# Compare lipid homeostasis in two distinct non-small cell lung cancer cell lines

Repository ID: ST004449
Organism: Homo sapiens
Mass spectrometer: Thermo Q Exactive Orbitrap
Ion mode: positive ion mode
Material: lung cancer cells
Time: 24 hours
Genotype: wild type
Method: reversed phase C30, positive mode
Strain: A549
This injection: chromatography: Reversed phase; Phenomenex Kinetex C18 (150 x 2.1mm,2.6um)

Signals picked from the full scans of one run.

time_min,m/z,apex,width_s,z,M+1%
23.65,815.7354,2.8e5,39,-,-
23.65,408.2855,2.5e5,32,-,-
23.65,801.7254,2.3e5,10,-,-
23.65,918.8681,2.1e5,15,-,-
23.66,910.8364,4.3e5,14,-,-
23.66,517.2561,3.1e5,7,-,-
23.66,949.9181,3.0e5,8,-,-
23.66,966.9173,2.2e5,15,-,-
23.66,466.3797,2.1e5,51,-,-
23.66,479.3196,2.0e5,17,-,-
23.68,979.8445,1.2e6,11,1,70
23.68,416.3732,9.4e5,282,-,-
23.68,756.6979,4.3e5,8,-,-
23.68,788.7225,2.9e5,14,-,-
23.68,791.7350,2.7e5,15,1,63
23.68,492.4048,2.6e5,9,-,-
23.68,741.5782,2.3e5,11,-,-
23.69,976.8336,5.4e5,8,1,77
23.69,743.7196,2.4e5,20,-,-
23.69,1034.8877,2.2e5,15,-,-
23.69,272.2233,2.1e5,28,-,-
23.69,813.7176,2.1e5,9,-,-
23.69,734.6959,2.0e5,32,-,-
23.71,1007.8688,6.0e5,8,1,79
23.71,1004.8601,2.8e5,9,-,-
23.71,1040.9690,2.6e5,12,-,-
23.71,461.2896,2.1e5,3,-,-
23.71,1033.8825,2.0e5,17,-,-
23.72,1832.6482,2.0e5,6,-,-
23.73,715.5987,2.6e5,48,-,-
23.75,958.7819,2.4e5,8,1,61
23.76,978.8442,7.5e5,9,-,-
23.76,1532.3912,2.4e5,6,1,105
23.78,950.8174,1.4e6,7,1,92
23.78,952.8284,1.3e6,8,-,-
23.78,963.8627,1.3e6,8,1,72
23.78,959.8544,1.2e6,9,1,86
23.78,862.7848,7.4e5,6,1,65
23.78,891.8115,7.0e5,10,1,58
23.78,970.8933,6.6e5,9,-,-
23.78,991.8921,4.7e5,9,1,55
23.78,989.8852,4.0e5,7,1,93
23.78,988.8828,3.7e5,8,-,-
23.78,888.8007,3.2e5,15,1,64
23.78,679.5757,2.7e5,14,-,-
23.78,919.8383,2.4e5,9,-,-
23.78,372.3188,2.2e5,77,-,-
23.79,865.7964,1.1e6,8,-,-
23.79,893.8218,5.8e5,10,1,59
23.79,1044.9562,2.1e5,14,-,-
23.81,873.8230,5.1e5,9,1,68
23.81,871.8157,4.6e5,6,1,62
23.82,926.8152,1.2e6,6,-,-
23.82,949.8845,4.9e5,5,-,-
23.82,901.8499,2.9e5,9,-,-
23.82,851.6219,2.3e5,10,-,-
23.82,370.3507,2.1e5,21,-,-
23.83,933.8365,1.4e6,7,1,89
23.83,836.7700,8.7e5,9,1,60
23.83,866.7991,6.6e5,7,-,-
23.83,945.8768,6.3e5,6,1,62
23.83,839.7835,6.0e5,12,1,60
23.83,924.8028,5.8e5,6,1,74
23.83,864.7974,4.8e5,12,-,-
23.83,914.8515,4.1e5,11,-,-
23.83,890.8138,3.6e5,11,-,-
23.83,847.8073,3.6e5,7,1,64
23.83,877.8390,3.0e5,11,1,66
23.83,903.8562,2.9e5,13,-,-
23.83,786.7433,2.8e5,8,-,-
23.83,845.8014,2.6e5,8,1,60
23.83,519.4055,2.6e5,7,-,-
23.83,879.8488,2.5e5,7,-,-
23.83,492.4045,2.5e5,26,-,-
23.83,973.9047,2.3e5,6,1,74
23.83,870.8139,2.3e5,9,-,-
23.83,643.6049,2.2e5,19,-,-
23.85,911.8396,8.7e5,6,1,64
23.85,867.8047,6.5e5,7,1,49
23.85,915.8545,5.9e5,9,-,-
23.85,851.8218,2.6e5,4,-,-
23.85,1033.8884,2.6e5,15,-,-
23.85,921.8760,2.4e5,6,-,-
23.85,1000.8743,2.4e5,37,-,-
23.85,577.4479,2.2e5,4,-,-
23.85,757.6989,2.0e5,8,-,-
23.88,1246.1613,2.1e5,15,-,-
23.91,810.7543,9.4e5,9,1,43
23.91,838.7838,6.3e5,9,-,-
23.92,726.6856,2.4e5,10,-,-
23.95,1009.8837,7.3e5,14,-,-
23.95,1035.8948,2.2e5,29,-,-
23.98,356.2279,2.0e5,10,-,-
23.99,1037.9089,2.2e5,13,-,-
24.01,1010.8845,3.6e5,9,-,-
24.02,994.9059,4.0e5,16,-,-
24.02,920.8428,2.3e5,12,-,-
24.03,992.8978,3.2e5,17,-,-
24.03,946.8559,2.3e5,8,-,-
24.03,917.8295,2.1e5,8,-,-
24.03,674.6200,2.1e5,4,-,-
24.05,709.6122,2.0e5,15,-,-
24.06,900.8026,6.4e5,7,-,-
24.06,910.7788,3.3e5,15,1,51
24.06,947.8666,2.4e5,15,-,-
24.06,390.0681,2.4e5,12,-,-
24.06,1206.1117,2.2e5,9,-,-
24.06,341.3047,2.0e5,56,-,-
24.06,404.3523,2.0e5,12,-,-
24.08,929.8289,1.4e6,11,-,-
24.08,938.8606,5.3e5,8,-,-
24.08,648.6482,4.5e5,12,-,-
24.08,921.8461,3.3e5,9,-,-
24.08,919.8401,3.1e5,15,-,-
24.08,603.5344,2.2e5,8,-,-
24.09,372.0574,4.3e5,29,-,-
24.09,1004.8629,2.9e5,12,-,-
24.09,447.3465,2.2e5,15,-,-
24.09,425.2145,2.1e5,32,-,-
24.09,1026.9561,2.0e5,12,-,-
24.09,399.1776,2.0e5,15,-,-
24.11,923.8972,7.7e5,11,-,-
24.11,606.5450,4.3e5,6,-,-
24.11,929.9146,3.5e5,14,-,-
24.11,908.7697,2.7e5,9,1,82
24.11,542.3383,2.1e5,6,-,-
24.12,931.9221,2.6e5,16,-,-
24.12,269.2585,2.0e5,40,-,-
24.13,912.8553,1.3e6,14,-,-
24.13,884.7660,4.5e5,9,-,-
24.13,881.7537,2.6e5,5,-,-
24.13,433.2777,2.5e5,8,-,-
24.13,279.1589,2.3e5,9,-,-
24.15,927.9105,4.7e5,10,1,63
24.15,646.6321,3.7e5,18,-,-
24.15,900.7396,2.4e5,6,-,-
24.15,797.6873,2.3e5,15,-,-
24.15,816.7160,2.2e5,9,-,-
24.16,903.8975,1.4e6,8,1,51
24.16,921.8916,9.5e5,12,1,60
24.16,924.9002,4.8e5,9,1,92
24.16,993.9008,4.5e5,10,-,-
24.16,945.8511,2.5e5,7,-,-
24.16,901.8521,2.2e5,7,-,-
24.16,851.6218,2.0e5,15,-,-
24.16,399.3472,2.0e5,8,-,-
24.18,883.8981,4.9e5,9,-,-
24.18,814.7755,4.8e5,7,1,52
24.18,588.5555,3.5e5,12,-,-
24.18,679.5757,3.2e5,17,-,-
24.18,580.5291,3.2e5,11,-,-
24.18,1014.9083,3.1e5,27,-,-
24.18,622.6324,3.0e5,32,-,-
24.18,1008.9620,2.8e5,17,-,-
24.18,577.5173,2.8e5,7,-,-
24.18,909.9198,2.7e5,11,-,-
24.18,695.6937,2.5e5,15,-,-
24.18,755.7420,2.5e5,19,-,-
24.18,882.7559,2.5e5,9,-,-
24.18,797.7228,2.3e5,30,-,-
24.18,272.2234,2.2e5,8,-,-
24.18,866.7764,2.2e5,8,-,-
24.19,885.9070,3.6e5,9,-,-
24.19,885.7671,2.5e5,10,-,-
24.19,651.6670,2.4e5,49,-,-
24.21,997.9174,2.3e5,5,-,-
24.22,957.8535,1.2e6,12,-,-
24.22,955.8442,1.2e6,9,-,-
24.22,855.8733,6.8e5,8,-,-
24.22,952.8330,5.1e5,6,-,-
24.22,884.9035,2.9e5,9,-,-
24.22,860.8890,2.9e5,4,-,-
24.22,788.7228,2.3e5,19,-,-
24.23,402.3568,2.2e5,24,-,-
24.25,833.8004,9.4e5,7,1,85
24.25,861.8930,2.9e5,6,-,-
24.26,835.8072,1.3e6,7,1,84
24.26,841.8277,1.3e6,8,1,73
24.26,849.8539,1.2e6,7,1,65
24.26,853.8656,7.3e5,7,1,80
24.26,857.8801,5.1e5,7,1,54
24.26,830.7912,4.6e5,5,-,-
24.26,856.8768,3.8e5,6,-,-
24.26,1533.3948,2.9e5,3,-,-
24.26,887.9135,2.2e5,8,-,-
24.28,827.7799,1.1e6,7,1,62
24.28,831.7956,5.1e5,6,-,-
24.28,832.7976,5.0e5,7,-,-
24.28,256.2463,2.1e5,32,-,-
24.30,507.3509,4.8e5,58,-,-
24.30,781.6924,2.6e5,45,-,-
24.30,505.3028,2.4e5,8,-,-
24.32,812.7069,2.0e5,38,-,-
24.33,943.8860,6.4e5,11,-,-
24.33,724.5286,2.8e5,11,-,-
24.35,382.3160,4.2e5,45,-,-
24.35,674.5911,2.0e5,47,-,-
24.36,439.2307,2.3e5,43,-,-
24.38,502.2928,3.8e5,9,-,-
24.39,541.3355,8.0e5,305,1,20
